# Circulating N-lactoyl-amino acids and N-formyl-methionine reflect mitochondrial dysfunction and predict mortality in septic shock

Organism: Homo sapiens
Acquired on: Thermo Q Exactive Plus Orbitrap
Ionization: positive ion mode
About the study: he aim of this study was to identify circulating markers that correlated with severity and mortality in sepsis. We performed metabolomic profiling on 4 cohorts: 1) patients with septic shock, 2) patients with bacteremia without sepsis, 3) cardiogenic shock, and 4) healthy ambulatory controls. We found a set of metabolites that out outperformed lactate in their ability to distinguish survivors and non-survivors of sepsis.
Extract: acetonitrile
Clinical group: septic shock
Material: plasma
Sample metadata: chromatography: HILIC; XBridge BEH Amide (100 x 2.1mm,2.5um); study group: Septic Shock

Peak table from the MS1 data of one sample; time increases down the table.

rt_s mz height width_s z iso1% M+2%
85 83.060 1.5e6 5 - - -
87 74.096 9.9e5 5 - - -
87 185.115 8.0e5 3 - - -
87 297.242 7.4e5 3 - - -
87 299.258 6.0e5 6 - - -
87 111.092 3.3e5 6 - - -
87 253.216 3.3e5 3 - - -
87 148.039 2.9e5 4 - - -
87 279.159 2.0e5 5 - - -
88 375.216 1.3e6 5 1 23 -
88 149.071 1.1e6 5 - - -
88 583.255 8.9e5 5 - - -
88 168.102 8.6e5 6 - - -
88 200.054 8.5e5 3 - - -
88 136.076 7.6e5 5 - - -
88 80.049 7.6e5 5 - - -
88 313.143 3.6e5 7 - - -
88 183.102 2.7e5 5 - - -
88 227.164 2.5e5 9 - - -
88 130.086 2.4e5 3 - - -
88 166.086 2.2e5 3 - - -
88 380.107 2.0e5 5 - - -
88 817.592 2.0e5 6 - - -
88 89.615 1.9e5 5 - - -
88 331.190 1.9e5 6 - - -
88 209.154 1.8e5 5 - - -
88 118.065 1.6e5 6 - - -
88 98.983 1.5e5 10 - - -
89 149.117 1.4e6 6 - - -
89 89.728 1.3e6 5 - - -
89 86.949 1.1e6 8 - - -
89 804.552 1.1e6 6 1 54 -
89 820.583 1.0e6 6 1 60 -
89 822.635 9.6e5 7 1 56 -
89 790.574 8.5e5 5 1 49 -
89 363.216 7.0e5 6 - - -
89 830.567 5.1e5 5 - - -
89 373.201 4.9e5 5 - - -
89 88.288 4.8e5 5 - - -
89 848.652 4.1e5 6 - - -
89 194.084 3.8e5 5 - - -
89 262.038 3.2e5 6 - - -
89 776.558 2.8e5 5 - - -
89 404.175 2.3e5 5 - - -
89 846.636 2.1e5 5 - - -
89 850.667 2.1e5 9 - - -
89 122.096 1.7e5 7 - - -
89 251.185 1.7e5 7 - - -
89 284.222 1.6e5 5 - - -
90 89.952 1.1e6 5 - - -
90 792.552 1.0e6 7 1 27 -
90 87.510 8.9e5 5 - - -
90 750.544 4.8e5 6 1 39 -
90 86.726 4.7e5 5 - - -
90 248.185 4.5e5 6 - - -
90 752.559 4.3e5 7 1 52 -
90 778.537 3.9e5 8 - - -
90 790.537 3.3e5 5 - - -
90 195.639 3.1e5 7 - - -
90 824.613 2.6e5 8 - - -
90 88.508 2.1e5 5 - - -
90 71.072 1.3e5 6 - - -
91 87.286 1.4e6 8 - - -
91 742.574 1.3e6 8 1 44 -
91 754.538 7.2e5 7 1 51 -
91 745.592 5.6e5 9 - - -
91 343.190 4.6e5 5 - - -
91 184.068 3.4e5 12 - - -
91 90.289 2.3e5 7 - - -
91 716.556 2.1e5 6 - - -
91 778.574 1.5e5 8 - - -
91 87.621 1.5e5 6 - - -
92 766.536 1.3e6 7 1 40 -
92 770.566 1.2e6 8 1 51 -
92 81.393 9.7e5 5 - - -
92 84.060 8.0e5 7 - - -
92 189.639 5.4e5 8 - - -
92 724.527 2.7e5 8 1 53 -
92 189.890 2.1e5 7 - - -
92 185.077 1.8e5 7 - - -
92 86.096 1.4e5 12 - - -
92 85.393 1.1e5 6 - - -
94 740.522 1.2e6 7 1 67 -
94 431.315 5.4e5 7 - - -
94 135.101 3.9e5 11 - - -
94 169.133 2.6e5 6 - - -
95 746.604 1.4e6 8 1 42 -
95 758.626 1.4e6 8 - - -
95 744.589 1.3e6 9 - - -
95 389.195 1.2e6 6 1 30 -
95 195.088 1.1e6 6 - - -
95 742.536 1.1e6 7 1 43 -
95 95.024 7.8e5 5 - - -
95 211.144 7.4e5 8 - - -
95 718.573 6.5e5 8 1 44 -
95 84.731 6.3e5 8 - - -
95 704.523 5.5e5 6 1 36 -
95 81.504 4.0e5 5 - - -
95 130.065 4.0e5 8 - - -
95 800.612 2.8e5 8 - - -
95 772.549 1.8e5 5 - - -
95 878.698 1.5e5 8 - - -
96 214.053 1.4e6 6 - - -
96 774.563 1.3e6 3 1 37 -
96 422.100 1.2e6 5 - - -
96 332.106 1.2e6 5 - - -
96 718.536 1.1e6 6 1 41 -
96 776.578 1.0e6 5 - - -
96 80.049 9.6e5 9 - - -
96 720.552 6.7e5 6 1 52 -
96 98.984 6.7e5 10 - - -
96 466.299 5.3e5 5 - - -
96 816.621 5.3e5 10 1 56 -
96 581.292 5.2e5 5 - - -
96 772.618 5.1e5 12 - - -
96 818.636 4.4e5 9 - - -
96 143.107 3.1e5 5 - - -
96 81.617 2.9e5 6 - - -
96 371.185 2.8e5 7 - - -
96 720.588 2.6e5 8 - - -
96 547.218 2.3e5 6 - - -
96 87.622 2.3e5 8 - - -
96 190.143 2.1e5 7 - - -
96 615.244 1.8e5 5 - - -
96 87.734 1.0e5 7 - - -
97 731.605 1.4e6 5 - - -
97 482.293 1.2e6 6 1 27 -
97 785.648 1.1e6 6 1 52 -
97 813.681 1.1e6 7 1 50 -
97 308.050 1.0e6 6 - - -
97 158.117 8.2e5 6 - - -
97 809.649 7.0e5 6 - - -
97 197.128 5.8e5 6 - - -
97 252.053 4.9e5 11 - - -
97 394.295 4.7e5 3 - - -
97 149.023 4.2e5 19 - - -
97 424.097 3.5e5 7 - - -
97 300.134 3.4e5 22 - - -
97 799.667 3.2e5 5 - - -
97 589.301 2.7e5 8 - - -
97 905.593 2.6e5 5 - - -
97 199.001 2.2e5 59 - - -
97 590.304 2.0e5 5 - - -
98 365.232 1.4e6 14 1 25 -
98 100.076 5.8e5 8 - - -
98 316.111 5.0e5 7 1 32 -
98 216.159 3.4e5 8 - - -
98 156.102 3.1e5 8 - - -
98 182.081 3.0e5 13 - - -
98 86.096 2.6e5 15 - - -
98 166.053 2.3e5 8 - - -
98 408.310 2.1e5 8 - - -
98 164.070 2.1e5 11 - - -
99 80.049 1.1e6 20 - - -
99 203.055 2.4e5 17 - - -
99 138.074 1.6e5 32 - - -
99 301.096 1.5e5 9 - - -
99 377.254 1.4e5 5 - - -
99 211.067 1.2e5 6 - - -
101 363.216 1.4e6 14 1 22 -
101 285.123 1.0e6 7 - - -
101 155.083 1.0e6 13 - - -
101 216.171 9.9e5 14 - - -
101 192.105 8.5e5 13 - - -
101 345.206 5.8e5 13 - - -
101 128.107 5.4e5 14 - - -
101 108.081 4.8e5 13 - - -
101 363.200 3.7e5 5 - - -
101 167.118 3.7e5 12 - - -
101 72.081 3.3e5 39 - - -
101 125.323 3.2e5 13 - - -
101 392.279 3.0e5 6 - - -
101 84.044 2.9e5 18 - - -
101 546.354 2.7e5 6 - - -
101 358.295 2.7e5 5 - - -
101 141.102 1.9e5 11 - - -
102 356.279 5.3e5 5 - - -
102 366.263 3.3e5 5 - - -
102 307.176 1.9e5 11 - - -
103 482.323 5.5e5 6 - - -
103 442.352 4.8e5 5 - - -
103 126.110 3.6e5 9 - - -
103 124.076 2.7e5 24 - - -
103 184.060 1.5e5 7 - - -
104 265.203 1.2e6 6 2 41 -
104 416.316 6.6e5 6 1 30 -
104 494.324 4.7e5 5 - - -
104 201.044 3.2e5 9 - - -
104 502.293 2.7e5 5 - - -
104 416.337 2.3e5 5 - - -
104 898.783 2.1e5 12 - - -
104 171.087 2.1e5 8 - - -
104 154.065 2.0e5 13 - - -
104 87.398 1.8e5 5 - - -
104 112.075 1.8e5 17 - - -
104 440.337 1.8e5 7 - - -
104 819.641 1.5e5 13 - - -
104 70.037 9.8e4 8 - - -
105 126.044 1.4e6 6 - - -
105 132.102 9.3e5 12 - - -
